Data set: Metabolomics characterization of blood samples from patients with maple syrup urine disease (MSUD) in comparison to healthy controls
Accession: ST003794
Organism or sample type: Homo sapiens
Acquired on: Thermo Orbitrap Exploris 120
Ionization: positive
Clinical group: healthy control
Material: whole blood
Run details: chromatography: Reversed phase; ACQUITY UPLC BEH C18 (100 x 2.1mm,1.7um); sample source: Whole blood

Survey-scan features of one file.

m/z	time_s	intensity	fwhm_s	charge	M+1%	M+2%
437.2000	98	7.8e5	2	-	-	-
419.1713	98	5.6e5	5	-	-	-
458.2050	98	4.3e5	3	2	58	-
691.3793	98	4.1e5	1	3	117	-
440.1766	98	3.5e5	2	-	-	-
451.1978	98	3.3e5	2	-	-	-
286.6410	98	3.2e5	1	-	-	-
450.1901	99	7.0e5	5	2	38	-
420.1970	99	5.5e5	2	-	-	-
441.1841	99	4.9e5	3	-	-	-
588.5156	99	3.8e5	2	-	-	-
450.7093	99	3.5e5	2	-	-	-
452.2055	99	3.1e5	1	-	-	-
505.2092	99	2.8e5	2	-	-	-
420.1796	99	1.3e6	3	-	-	-
474.1905	99	1.0e6	2	-	-	-
442.1923	99	9.2e5	3	-	-	-
534.2120	99	7.6e5	2	-	-	-
432.1796	99	7.0e5	3	-	-	-
530.2168	99	5.6e5	3	-	-	-
453.3436	99	5.3e5	1	-	-	-
340.2594	99	5.3e5	2	-	-	-
450.1715	99	4.6e5	4	-	-	-
847.1168	99	3.4e5	2	-	-	-
460.1749	99	1.5e6	2	-	-	-
265.1183	99	1.5e6	2	-	-	-
550.2432	99	1.3e6	2	1	33	-
412.2095	99	1.2e6	2	-	-	-
492.2012	99	1.2e6	2	-	-	-
506.2168	99	1.1e6	2	-	-	-
476.2061	99	1.1e6	3	-	-	-
480.2010	99	1.1e6	2	-	-	-
190.0896	99	9.4e5	1	-	-	-
429.1846	99	9.3e5	4	2	46	-
130.1592	99	9.3e5	4	-	-	-
692.3070	99	9.1e5	2	-	-	-
536.2276	99	8.9e5	2	-	-	-
552.2591	99	7.7e5	2	-	-	-
492.2374	99	7.3e5	3	-	-	-
172.0968	99	7.1e5	2	-	-	-
449.7016	99	6.8e5	2	-	-	-
160.1332	99	5.8e5	1	-	-	-
171.1380	99	5.7e5	2	-	-	-
608.2841	99	5.3e5	4	-	-	-
405.1746	99	5.2e5	2	-	-	-
195.0876	99	4.7e5	1	-	-	-
600.2785	99	3.4e5	2	-	-	-
904.6207	99	1.1e6	2	-	-	-
450.2082	99	9.4e5	3	-	-	-
706.3222	99	9.4e5	3	1	43	-
504.2014	99	6.5e5	5	-	-	-
722.3174	99	5.6e5	2	-	-	-
794.4306	99	5.5e5	2	-	-	-
562.2427	99	5.2e5	2	-	-	-
230.0958	99	5.1e5	3	-	-	-
488.2059	99	5.0e5	2	-	-	-
184.0968	99	4.9e5	2	-	-	-
114.0916	99	4.7e5	2	-	-	-
516.2012	99	4.7e5	2	-	-	-
111.5194	99	4.6e5	13	-	-	-
612.2047	99	4.4e5	2	-	-	-
158.9613	99	4.1e5	2	-	-	-
576.2589	99	4.1e5	4	-	-	-
123.0555	99	3.9e5	8	-	-	-
260.1858	99	3.4e5	1	-	-	-
478.1854	100	1.5e6	2	-	-	-
840.1479	100	1.2e6	2	2	68	-
612.3149	100	1.1e6	3	1	36	-
905.3145	100	1.1e6	2	-	-	-
582.2678	100	1.0e6	4	-	-	-
387.2200	100	1.0e6	2	-	-	-
548.2277	100	8.3e5	3	-	-	-
564.2578	100	7.7e5	5	-	-	-
840.0768	100	6.9e5	4	-	-	-
610.2995	100	6.2e5	4	-	-	-
904.5431	100	5.2e5	2	-	-	-
203.0855	100	5.2e5	5	-	-	-
678.3279	100	5.1e5	3	-	-	-
574.2433	100	4.9e5	3	-	-	-
784.4043	100	4.5e5	2	-	-	-
516.2375	100	3.5e5	2	-	-	-
448.2111	100	1.3e6	2	-	-	-
840.5058	100	1.2e6	3	-	-	-
674.2958	100	1.2e6	3	1	33	-
528.2935	100	1.2e6	3	-	-	-
840.5772	100	1.2e6	1	-	-	-
676.3117	100	1.1e6	3	1	37	-
610.3360	100	1.1e6	4	-	-	-
840.4334	100	1.1e6	3	-	-	-
592.2889	100	8.1e5	5	-	-	-
102.0341	100	8.0e5	7	-	-	-
180.0655	100	7.9e5	3	-	-	-
230.1751	100	7.8e5	2	-	-	-
315.0798	100	6.7e5	5	-	-	-
612.3514	100	4.5e5	2	-	-	-
444.6649	100	4.4e5	2	-	-	-
363.2377	100	4.3e5	2	-	-	-
198.0761	100	4.0e5	2	-	-	-
628.2736	100	3.4e5	3	-	-	-
606.2679	100	3.3e5	2	-	-	-
